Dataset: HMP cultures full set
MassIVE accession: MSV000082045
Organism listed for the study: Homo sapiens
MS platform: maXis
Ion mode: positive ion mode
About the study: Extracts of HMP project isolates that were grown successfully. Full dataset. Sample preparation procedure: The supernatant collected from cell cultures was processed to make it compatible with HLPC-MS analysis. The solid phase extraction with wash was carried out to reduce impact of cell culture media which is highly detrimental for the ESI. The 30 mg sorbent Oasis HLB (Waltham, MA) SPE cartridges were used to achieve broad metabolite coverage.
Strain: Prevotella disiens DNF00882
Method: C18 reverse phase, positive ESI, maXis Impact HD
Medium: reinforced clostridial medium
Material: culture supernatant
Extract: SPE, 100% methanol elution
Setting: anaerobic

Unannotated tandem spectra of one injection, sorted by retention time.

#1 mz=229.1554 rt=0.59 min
83.011/4,116.067/6,120.079/5,125.072/9,153.109/5,156.038/4,156.075/5,183.148/4,210.098/12,229.157/100

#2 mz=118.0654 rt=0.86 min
91.055/12,118.065/100

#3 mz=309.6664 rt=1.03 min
110.071/8,120.080/100,121.084/8,143.082/14,177.104/7,201.130/7,226.157/7,236.133/9,289.051/16,300.137/8

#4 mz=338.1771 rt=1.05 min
86.062/39,110.069/29,120.082/100,136.076/22,143.084/22,143.118/81,171.080/22,177.105/93,238.117/21,281.819/27

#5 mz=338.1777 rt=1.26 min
84.083/25,86.099/31,120.079/100,121.088/32,129.099/26,130.065/24,177.101/95,236.132/39,283.181/22,301.192/33

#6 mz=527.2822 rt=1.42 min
86.060/12,120.083/6,127.086/9,155.081/12,226.119/11,244.129/20,301.149/25,414.200/28,415.204/10,527.283/100

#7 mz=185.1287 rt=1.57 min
86.095/15,91.945/6,98.947/7,113.958/15,140.110/6,142.084/7,146.953/8,148.961/7,150.099/11,185.130/100

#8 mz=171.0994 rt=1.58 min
75.053/3,87.956/2,125.004/3,125.986/3,127.008/4,148.020/4,148.977/3,152.067/3,169.093/5,171.099/100

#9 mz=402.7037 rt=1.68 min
86.059/30,120.077/13,129.097/10,143.082/30,171.080/15,185.090/23,318.146/13,363.170/10,367.186/100,367.689/35

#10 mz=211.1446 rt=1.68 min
86.095/16,100.076/12,114.094/17,138.130/24,165.101/15,167.064/16,183.150/19,193.097/11,193.117/9,211.142/100

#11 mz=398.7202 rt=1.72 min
86.059/48,110.070/22,128.070/25,171.078/49,171.113/31,175.125/21,242.117/20,363.201/100,363.699/29,367.195/20

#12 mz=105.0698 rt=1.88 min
103.052/23,105.070/100

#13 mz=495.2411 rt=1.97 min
86.060/6,127.087/15,136.069/5,143.083/7,230.116/21,259.114/100,260.121/10,329.101/6,374.209/5,492.212/8

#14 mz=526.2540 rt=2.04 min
86.065/44,87.065/30,127.087/92,130.064/33,189.086/33,286.136/100,343.163/36,357.176/45,383.684/64,481.256/76

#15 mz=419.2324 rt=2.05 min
112.086/33,127.088/28,136.075/27,155.081/55,187.106/100,197.103/37,214.129/30,227.134/20,245.094/36,353.224/27

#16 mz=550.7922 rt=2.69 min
136.076/27,155.082/14,213.089/12,217.134/17,230.114/100,231.118/12,235.145/17,263.140/10,337.225/12,365.219/21

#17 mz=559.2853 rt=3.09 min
86.098/11,120.081/12,302.089/5,350.166/5,352.161/5,360.194/9,429.726/5,502.739/8,503.240/11,559.283/100

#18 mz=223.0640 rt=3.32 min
84.962/16,149.017/14,152.117/17,163.076/22,170.036/18,207.039/20,208.176/44,209.001/18,210.982/15,223.062/100

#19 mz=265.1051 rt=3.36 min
95.091/12,149.045/11,209.174/13,211.064/17,211.120/12,214.984/15,220.177/10,243.037/10,243.101/11,265.103/100

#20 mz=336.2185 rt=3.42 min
98.059/5,126.055/8,127.037/33,166.978/5,208.174/7,210.186/100,211.187/22,270.136/5,331.111/9,336.222/6

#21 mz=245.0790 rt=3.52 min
98.049/5,120.080/15,127.074/5,137.136/5,172.109/3,197.134/4,209.108/6,212.143/5,215.124/5,245.078/100

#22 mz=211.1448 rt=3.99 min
84.960/9,86.097/11,98.061/11,114.093/5,138.123/6,140.151/6,143.999/9,155.094/7,176.980/6,211.146/100

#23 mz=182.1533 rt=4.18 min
90.948/11,98.062/10,123.081/11,132.064/11,138.098/12,141.959/16,146.058/10,159.969/35,165.090/9,182.156/100

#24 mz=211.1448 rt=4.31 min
86.098/9,98.059/12,114.092/5,138.133/4,154.073/11,185.063/5,193.140/7,204.882/8,209.123/5,211.146/100

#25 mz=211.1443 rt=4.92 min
86.097/5,98.063/13,114.089/4,131.006/3,138.129/3,143.999/4,153.075/3,183.152/5,187.113/3,211.147/100

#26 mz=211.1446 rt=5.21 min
86.098/21,95.087/12,98.058/13,125.073/11,126.076/12,138.131/9,154.069/13,167.150/10,187.072/14,211.142/100

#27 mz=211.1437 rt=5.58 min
86.098/20,138.126/6,154.069/3,177.055/5,197.081/6,211.147/100

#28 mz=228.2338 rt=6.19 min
80.947/9,86.097/11,111.114/7,116.108/8,145.950/6,152.090/10,180.946/6,199.171/6,210.089/7,228.235/100

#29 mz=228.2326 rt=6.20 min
98.096/8,109.104/11,132.971/11,148.961/11,150.956/8,158.073/10,163.962/11,181.093/26,186.954/9,228.234/100

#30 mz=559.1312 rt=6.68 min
225.036/6,225.063/9,266.870/5,299.057/6,299.081/5,356.077/5,357.078/10,373.113/5,555.556/5,559.130/100

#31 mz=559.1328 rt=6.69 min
89.059/8,227.073/7,240.168/7,251.139/7,301.217/12,331.216/8,356.067/9,502.768/13,543.487/10,559.133/100

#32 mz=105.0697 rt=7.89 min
97.010/10,105.070/100

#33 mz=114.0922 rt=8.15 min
112.012/12,114.091/100

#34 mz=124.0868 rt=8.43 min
123.756/4,124.043/13,124.088/100,124.235/5

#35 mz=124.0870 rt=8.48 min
78.033/8,82.069/6,106.076/20,115.961/10,124.088/100

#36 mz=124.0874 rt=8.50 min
106.072/5,124.086/100

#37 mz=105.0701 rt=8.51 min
79.057/14,105.071/100

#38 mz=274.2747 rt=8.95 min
88.072/16,107.970/21,132.082/7,173.083/8,194.160/13,211.973/12,256.258/10,257.269/12,274.277/100

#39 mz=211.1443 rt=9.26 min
81.034/8,86.103/7,119.084/6,136.130/10,137.095/5,154.064/9,166.124/6,183.156/17,193.075/5,211.146/100

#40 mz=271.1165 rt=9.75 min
83.088/6,125.113/5,148.094/16,160.133/16,174.102/10,181.081/6,227.254/12,254.246/26,269.127/12,271.114/100

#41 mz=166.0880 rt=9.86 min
103.054/5,107.052/4,120.048/7,120.081/100,121.083/7,124.088/28,125.079/4,147.090/6,148.085/9,166.085/37

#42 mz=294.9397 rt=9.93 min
90.976/100,103.060/13,158.962/34,170.155/9,179.087/23,184.887/10,204.096/12,205.101/21,226.954/17,227.962/12
